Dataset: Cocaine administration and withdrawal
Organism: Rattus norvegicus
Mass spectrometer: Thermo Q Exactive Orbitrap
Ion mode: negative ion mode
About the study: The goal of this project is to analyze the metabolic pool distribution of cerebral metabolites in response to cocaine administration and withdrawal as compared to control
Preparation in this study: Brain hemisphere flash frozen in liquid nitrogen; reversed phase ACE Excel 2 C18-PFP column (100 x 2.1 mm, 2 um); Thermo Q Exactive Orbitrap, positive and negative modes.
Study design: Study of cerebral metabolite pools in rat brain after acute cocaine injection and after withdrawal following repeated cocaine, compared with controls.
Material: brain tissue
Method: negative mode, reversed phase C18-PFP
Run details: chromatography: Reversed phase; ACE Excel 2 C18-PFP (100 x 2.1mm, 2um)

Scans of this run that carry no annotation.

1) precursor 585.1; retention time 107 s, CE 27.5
202.1:159
244.1:66
292.2:999

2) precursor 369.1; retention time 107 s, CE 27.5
169.1:66
181.0:116
199.1:406
202.1:370
211.0:46
243.0:340
249.1:105
261.1:243
271.2:100
279.0:109
296.2:56
309.2:36
325.0:47
341.1:98
352.2:999

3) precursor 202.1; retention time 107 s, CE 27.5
130.0:999

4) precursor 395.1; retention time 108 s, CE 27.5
135.0:58
315.1:999
316.1:139

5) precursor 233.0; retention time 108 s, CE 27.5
81.0:37
153.0:999
154.0:72

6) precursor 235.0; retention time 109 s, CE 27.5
80.9:41
97.0:32
153.0:685
154.0:999
155.1:100

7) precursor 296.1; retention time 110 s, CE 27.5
132.9:104
150.0:999
151.0:65
164.0:68
191.0:41
206.0:139
264.0:70
278.1:37

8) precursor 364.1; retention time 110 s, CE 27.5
277.1:999
278.2:94

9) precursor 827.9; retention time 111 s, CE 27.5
357.2:395
463.1:484
481.2:417
519.8:534
618.3:550
644.1:430
648.4:643
697.5:839
698.3:552
720.1:443
730.3:951
755.6:390
766.2:571
783.4:580
805.6:550
808.7:775
810.0:999
811.3:805

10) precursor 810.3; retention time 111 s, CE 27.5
271.9:145
373.9:138
455.3:116
618.1:999
619.1:262
661.4:124
680.4:301
681.5:193
693.4:140
696.4:133
711.3:154
745.0:156
765.2:471
766.5:140
779.1:122
791.1:253
792.1:457
793.3:194

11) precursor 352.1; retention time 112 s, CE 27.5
308.0:999
334.0:32

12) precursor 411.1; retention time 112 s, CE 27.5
127.9:999
134.0:665
281.2:55
282.0:154
392.5:34

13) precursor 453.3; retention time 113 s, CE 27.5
187.1:41
213.2:37
221.0:73
231.1:999
232.1:44
337.1:87
343.2:33
435.1:72

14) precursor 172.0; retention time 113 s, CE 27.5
153.3:51
154.0:999
172.0:267

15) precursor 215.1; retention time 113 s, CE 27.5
73.9:428
86.9:73
130.9:104
140.1:156
171.0:999
172.1:62
197.0:48

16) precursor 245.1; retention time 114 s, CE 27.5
129.0:75
170.0:54
172.9:999
227.0:223

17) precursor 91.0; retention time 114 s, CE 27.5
58.9:57
71.0:73
88.9:62
91.0:999

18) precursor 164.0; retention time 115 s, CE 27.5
147.2:999
164.0:324

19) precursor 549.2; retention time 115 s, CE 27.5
190.0:296
192.1:156
196.0:267
238.1:40
284.1:53
309.1:42
310.1:190
343.2:101
352.0:542
353.1:136
354.1:470
355.2:36
358.1:732
359.1:37
387.0:999
388.2:67
490.2:45
505.2:44

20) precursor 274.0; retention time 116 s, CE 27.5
192.1:94
194.0:999
195.1:43

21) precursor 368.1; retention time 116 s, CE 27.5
164.2:540
165.1:118
206.1:39
231.1:73
234.2:45
252.1:98
259.0:999
266.2:91
270.3:36
287.2:593
288.2:93
295.0:34
308.2:38
323.1:145
324.1:285
350.4:119
351.1:352
354.3:46

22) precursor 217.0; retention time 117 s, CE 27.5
79.9:73
81.0:152
96.9:31
137.0:999
138.0:55
216.9:110

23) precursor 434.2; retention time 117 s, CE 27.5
192.0:289
193.1:36
240.9:999
242.0:63
354.1:619
355.2:91

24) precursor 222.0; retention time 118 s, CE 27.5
178.0:999

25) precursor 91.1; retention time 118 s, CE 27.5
59.0:63
70.9:97
89.0:29
90.9:999

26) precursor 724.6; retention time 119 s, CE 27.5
336.2:182
368.1:210
456.0:313
459.5:345
527.3:450
550.4:196
603.2:415
626.2:390
644.8:332
650.0:181
679.4:490
698.9:182
701.9:206
705.2:369
706.3:857
707.2:999
708.6:540
714.0:225

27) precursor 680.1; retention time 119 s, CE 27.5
194.0:87
221.1:172
280.8:33
323.1:42
341.0:99
383.1:259
384.2:38
407.1:147
485.1:999
486.3:123
585.9:70
635.2:31
658.4:41
659.5:31
662.3:40

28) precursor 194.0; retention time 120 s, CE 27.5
120.9:124
148.9:999
149.9:99
165.9:88
179.1:293
180.0:35
194.0:866

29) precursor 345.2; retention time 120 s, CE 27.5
263.1:182
265.1:999
266.1:132

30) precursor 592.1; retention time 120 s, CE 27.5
176.1:37
193.1:129
237.1:866
239.0:87
354.2:120
471.2:34
533.2:999
573.2:84
574.3:77
